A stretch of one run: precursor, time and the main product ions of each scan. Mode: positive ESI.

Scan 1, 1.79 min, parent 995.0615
170.0273 : 12.3
266.0720 : 8.3
283.0310 : 10.1
373.1524 : 7.7
529.0106 : 8.3
660.0588 : 9.3
699.8848 : 9.1
922.0082 : 100.0
922.0804 : 9.7
923.0029 : 18.0

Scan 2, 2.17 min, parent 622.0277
268.0533 : 7.8
333.9493 : 8.9
337.1000 : 7.5
365.9156 : 7.6
371.0959 : 7.8
374.9661 : 7.0
394.9846 : 7.0
497.0362 : 9.0
540.0120 : 15.2
622.0281 : 100.0

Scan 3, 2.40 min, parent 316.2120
176.0650 : 12.3
184.0612 : 20.3
184.1691 : 19.5
194.0784 : 10.0
206.0497 : 12.1
222.0804 : 11.8
223.0929 : 13.5
256.2781 : 10.5
297.1368 : 10.4
316.2127 : 100.0

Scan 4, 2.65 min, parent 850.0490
225.0550 : 11.4
305.9953 : 8.6
373.0445 : 10.8
405.1266 : 9.0
418.0229 : 7.9
546.2987 : 7.6
555.0626 : 7.8
808.0040 : 100.0
808.0930 : 7.8
809.0069 : 23.0

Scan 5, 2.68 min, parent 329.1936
164.0073 : 15.2
187.0204 : 11.6
249.1133 : 10.5
254.0636 : 12.6
258.1437 : 11.3
259.1106 : 10.8
268.1017 : 10.2
298.0755 : 10.8
327.1791 : 57.1
329.1909 : 100.0

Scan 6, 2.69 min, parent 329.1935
195.0636 : 16.2
204.0343 : 16.1
204.1050 : 24.9
213.0797 : 14.2
234.0407 : 22.0
246.0590 : 19.5
247.0242 : 15.1
300.1292 : 14.6
327.1780 : 85.9
329.1934 : 100.0

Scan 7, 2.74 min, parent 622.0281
235.1328 : 16.8
271.1663 : 16.2
293.0905 : 16.2
325.1678 : 22.5
327.1696 : 17.6
414.4935 : 18.8
450.2470 : 15.6
540.0035 : 22.7
558.0128 : 20.7
622.0311 : 100.0

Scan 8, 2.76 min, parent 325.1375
175.0836 : 87.3
191.0798 : 92.0
206.0495 : 74.6
219.1385 : 73.0
236.0231 : 77.0
263.0078 : 100.0
270.0414 : 99.2
274.0231 : 99.2
295.1624 : 73.8
310.9619 : 71.4

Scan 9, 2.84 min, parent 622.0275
201.0734 : 15.9
209.0935 : 15.6
238.0078 : 15.1
241.0267 : 16.4
295.1523 : 16.1
320.1205 : 26.5
335.1477 : 22.7
393.9686 : 18.3
558.0772 : 15.2
622.0260 : 100.0

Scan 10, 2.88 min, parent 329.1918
209.0610 : 12.8
219.0479 : 12.6
219.0992 : 11.2
224.0955 : 11.3
256.0334 : 11.2
265.1037 : 17.1
295.1973 : 12.4
311.1075 : 12.6
327.1726 : 33.3
329.1894 : 100.0

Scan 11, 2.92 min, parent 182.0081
166.0377 : 100.0
168.0664 : 69.8

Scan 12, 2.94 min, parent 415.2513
207.1356 : 10.2
215.1411 : 9.6
216.1201 : 100.0
217.1310 : 19.8
221.0284 : 11.4
227.1105 : 11.6
239.0735 : 11.9
255.0551 : 9.8
255.9803 : 11.7
370.1001 : 10.9

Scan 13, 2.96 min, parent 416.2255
187.1449 : 11.7
190.0165 : 10.2
194.0956 : 10.0
202.1082 : 27.1
216.1217 : 100.0
220.0587 : 10.0
242.1357 : 10.8
245.0788 : 10.3
340.0259 : 11.1
340.9824 : 11.6

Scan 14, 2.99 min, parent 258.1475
169.0679 : 10.7
183.0817 : 8.1
185.0937 : 18.2
192.0658 : 11.4
195.0806 : 17.7
196.0861 : 8.2
198.0672 : 13.5
213.0906 : 100.0
214.0926 : 31.3
231.0491 : 6.8

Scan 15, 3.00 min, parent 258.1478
165.0677 : 5.7
170.0726 : 12.5
179.0358 : 6.7
185.0954 : 40.8
186.0927 : 9.4
195.0802 : 19.3
198.0639 : 17.8
211.0880 : 6.8
213.0894 : 100.0
214.0922 : 30.4

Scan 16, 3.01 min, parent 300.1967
179.0781 : 12.0
197.1131 : 10.1
202.1067 : 44.4
203.1033 : 12.6
216.1219 : 100.0
217.1262 : 20.6
228.1204 : 17.7
237.0790 : 10.0
239.0974 : 14.0
249.0432 : 11.2

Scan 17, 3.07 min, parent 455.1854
204.1003 : 31.2
213.0380 : 18.0
239.0884 : 100.0
243.0596 : 17.7
261.0543 : 21.1
278.1236 : 18.0
285.0115 : 25.6
285.0970 : 18.0
300.0646 : 22.9
425.0687 : 18.7

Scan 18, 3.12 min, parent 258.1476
185.0969 : 32.7
195.0805 : 16.7
196.1469 : 6.7
197.0613 : 5.6
198.0620 : 8.6
199.0751 : 7.7
213.0896 : 100.0
214.0916 : 16.5
215.0893 : 10.6
221.1557 : 4.9

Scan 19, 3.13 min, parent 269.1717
183.0665 : 11.5
191.1419 : 14.8
195.0215 : 14.2
198.0594 : 20.5
199.0574 : 39.8
208.0357 : 15.5
216.0556 : 13.3
227.1000 : 11.9
230.0416 : 33.0
254.0424 : 100.0

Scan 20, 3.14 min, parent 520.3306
193.0953 : 20.9
246.0888 : 26.7
253.1407 : 20.1
296.1548 : 22.3
338.0913 : 31.0
349.1565 : 29.6
374.1325 : 25.0
484.1181 : 32.3
518.3391 : 100.0
520.3313 : 20.7

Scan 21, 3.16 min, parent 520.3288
172.0431 : 20.8
255.0450 : 19.0
272.1189 : 21.6
280.0441 : 21.3
295.1169 : 28.1
295.1734 : 22.0
355.0649 : 24.3
356.1219 : 18.8
410.1586 : 20.6
518.3460 : 100.0

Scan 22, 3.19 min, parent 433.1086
283.0592 : 100.0
284.0620 : 27.4
295.0579 : 20.1
309.0714 : 22.1
313.0665 : 88.0
314.0680 : 31.2
323.0913 : 30.6
324.0942 : 25.7
337.0671 : 43.8
361.0649 : 20.5

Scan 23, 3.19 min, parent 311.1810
189.0236 : 15.5
190.0196 : 14.9
208.0954 : 14.7
216.9714 : 17.5
235.0722 : 15.5
261.0114 : 35.8
265.0820 : 22.4
267.2515 : 16.9
293.1873 : 15.0
311.1833 : 100.0

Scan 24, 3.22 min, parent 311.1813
189.0167 : 10.9
190.0988 : 8.3
205.1175 : 7.6
222.0593 : 11.4
236.1214 : 7.1
261.0050 : 8.3
265.1494 : 8.7
277.0969 : 7.5
291.1550 : 10.2
311.1818 : 100.0

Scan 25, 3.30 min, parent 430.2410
216.1230 : 100.0
239.0696 : 10.3
255.0994 : 10.0
265.0867 : 9.5
267.1391 : 8.7
276.0154 : 8.5
283.0554 : 23.9
298.1916 : 9.7
313.0654 : 11.9
337.0559 : 9.7

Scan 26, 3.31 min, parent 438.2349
181.0939 : 12.0
204.1004 : 100.0
204.1401 : 14.8
218.1097 : 12.2
219.1169 : 16.2
274.1900 : 12.8
275.1729 : 37.1
292.1986 : 80.7
293.2086 : 14.0
421.2047 : 25.9

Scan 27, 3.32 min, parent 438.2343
203.1180 : 13.2
204.1006 : 89.6
218.1127 : 18.0
274.1977 : 16.3
275.1726 : 44.4
292.2011 : 100.0
293.2032 : 27.7
303.0808 : 18.1
315.0602 : 23.4
421.2106 : 54.2

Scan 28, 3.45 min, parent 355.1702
183.1111 : 11.7
207.0801 : 11.2
222.1207 : 11.8
236.0496 : 11.7
257.1136 : 11.6
263.0768 : 15.3
294.9952 : 11.4
338.1432 : 12.6
353.1531 : 13.7
355.1736 : 100.0

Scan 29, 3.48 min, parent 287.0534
169.0685 : 14.5
178.0056 : 16.5
193.0945 : 16.7
205.0146 : 14.1
241.1149 : 17.2
242.1971 : 13.7
247.0818 : 22.4
269.0427 : 23.1
285.0575 : 21.9
287.0527 : 100.0

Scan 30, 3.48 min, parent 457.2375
190.1012 : 8.4
215.0865 : 7.7
229.0202 : 7.4
236.1584 : 10.5
277.1440 : 7.9
278.1786 : 7.8
291.2148 : 7.6
295.1880 : 13.5
376.0536 : 7.6
457.2372 : 100.0

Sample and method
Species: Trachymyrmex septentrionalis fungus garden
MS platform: maXis
Material: fungus garden
Extract: dichloromethane/methanol
Method: C18 reversed phase, ESI, maXis Q-TOF
Study: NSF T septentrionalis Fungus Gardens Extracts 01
